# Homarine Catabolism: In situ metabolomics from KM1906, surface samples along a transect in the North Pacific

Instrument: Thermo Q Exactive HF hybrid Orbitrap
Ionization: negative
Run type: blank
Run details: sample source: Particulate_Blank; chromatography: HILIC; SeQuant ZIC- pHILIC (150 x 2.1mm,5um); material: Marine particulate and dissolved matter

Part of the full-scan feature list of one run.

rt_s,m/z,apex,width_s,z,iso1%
125,131.070,6.3e5,7,-,-
127,139.006,6.5e5,6,-,-
132,61.987,3.3e6,4,-,-
134,91.021,1.7e7,5,1,2
134,74.990,2.2e6,4,-,-
134,95.979,1.0e6,6,-,-
134,237.124,1.0e6,6,1,11
134,92.021,7.7e5,5,-,-
134,93.000,5.7e5,4,-,-
134,163.076,5.0e5,9,-,-
134,101.060,5.6e6,4,1,4
134,96.976,7.8e5,7,-,-
135,121.029,4.7e6,4,1,6
135,209.045,1.8e6,4,-,-
135,357.062,1.8e6,5,1,18
135,178.027,1.4e6,4,2,14
135,317.111,6.4e5,5,-,-
135,61.017,5.1e5,4,-,-
135,159.102,4.4e5,3,-,-
135,211.912,3.3e5,4,-,-
136,61.987,3.3e6,7,-,-
136,106.040,7.4e5,5,-,-
136,83.024,5.4e5,4,-,-
136,333.106,3.3e5,4,-,-
137,186.113,5.5e5,5,-,-
137,61.017,3.5e5,9,-,-
138,166.054,1.9e6,498,1,7
138,154.947,9.4e5,110,-,-
140,74.993,5.0e5,22,-,-
140,75.008,3.6e5,158,-,-
142,172.957,2.1e6,147,-,-
144,232.925,4.1e5,88,-,-
145,61.987,3.5e6,19,-,-
145,124.990,4.1e5,16,-,-
146,123.901,3.3e5,20,-,-
148,114.935,1.5e6,12,-,-
148,116.933,7.6e5,19,-,-
149,337.907,1.2e6,20,-,-
149,96.959,6.3e5,74,-,-
149,339.905,6.2e5,19,-,-
